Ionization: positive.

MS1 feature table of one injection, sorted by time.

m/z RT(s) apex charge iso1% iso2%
100.511 429 1.6e1 - - -
163.043 429 1.4e1 - - -
386.173 429 9.1e0 - - -
365.150 430 2.4e1 - - -
159.970 430 8.1e0 - - -
155.001 431 4.4e1 - - -
182.987 431 3.3e1 - - -
185.988 431 1.8e1 - - -
153.007 432 6.1e0 - - -
139.024 432 6.1e0 - - -
113.021 432 6.1e0 - - -
149.138 433 2.2e1 - - -
149.952 433 6.1e0 - - -
110.021 434 3.0e1 - - -
201.012 434 2.8e1 - - -
456.120 434 8.1e0 - - -
260.975 434 6.1e0 - - -
528.157 435 2.9e1 - - -
158.010 435 1.4e1 - - -
114.970 435 9.9e0 - - -
145.960 436 6.1e0 - - -
144.990 437 7.1e0 - - -
186.963 437 3.2e1 - - -
275.897 437 7.1e0 - - -
169.980 438 1.6e1 - - -
140.995 438 9.9e0 - - -
112.521 438 9.1e0 - - -
156.006 438 7.1e0 - - -
140.965 438 7.1e0 - - -
139.981 439 1.7e1 - - -
145.933 439 1.1e1 - - -
100.511 439 1.5e1 - - -
137.992 439 8.1e0 - - -
126.961 440 1.1e1 - - -
130.016 441 6.1e0 - - -
184.995 442 1.1e1 - - -
155.004 443 4.6e1 - - -
100.514 443 1.4e1 - - -
141.000 443 1.0e1 - - -
139.966 443 1.2e1 - - -
201.013 444 3.2e1 - - -
149.955 444 1.2e1 - - -
182.988 445 3.4e1 - - -
139.995 445 2.1e1 - - -
112.520 445 7.8e0 - - -
112.018 445 4.2e1 - - -
185.988 446 2.2e1 - - -
241.888 447 1.5e1 - - -
171.997 447 1.2e1 - - -
112.962 447 1.1e1 - - -
231.051 448 6.1e0 - - -
137.990 448 7.1e0 - - -
147.122 449 3.6e1 - - -
323.084 449 3.3e1 - - -
283.071 449 2.4e1 - - -
110.523 449 7.1e0 - - -
527.161 450 8.1e0 - - -
184.986 451 1.6e1 - - -
111.524 451 7.1e0 - - -
186.958 452 2.7e1 - - -
110.023 452 2.1e1 - - -
151.114 452 1.0e1 - - -
717.414 453 4.7e1 - - -
177.130 453 3.5e1 - - -
115.971 453 1.4e1 - - -
268.072 453 7.1e0 - - -
278.229 453 3.3e1 - - -
213.152 453 3.2e1 - - -
133.100 453 1.4e1 - - -
183.137 453 8.9e0 - - -
390.175 453 7.1e0 - - -
165.130 454 3.5e1 - - -
481.329 454 1.9e1 - - -
251.092 454 6.1e0 - - -
612.298 454 3.9e1 - - -
716.423 454 1.9e1 - - -
147.117 455 2.3e1 - - -
196.148 455 1.6e1 - - -
386.177 455 1.5e1 - - -
139.991 456 1.5e1 - - -
143.964 456 1.4e1 - - -
362.306 456 1.3e1 - - -
155.004 456 3.2e1 - - -
296.242 456 2.4e1 - - -
112.968 456 9.4e0 - - -
145.935 457 1.1e1 - - -
114.974 457 7.1e0 - - -
139.963 457 7.1e0 - - -
151.119 457 6.1e0 - - -
102.093 458 2.5e1 - - -
133.103 458 2.3e1 - - -
105.072 458 1.9e1 - - -
133.106 459 3.7e1 - - -
121.101 459 2.0e1 - - -
167.150 459 1.1e1 - - -
596.333 459 1.1e1 - - -
107.086 459 1.1e1 - - -
185.151 459 7.1e0 - - -
119.088 459 3.1e1 - - -
137.135 459 2.9e1 - - -
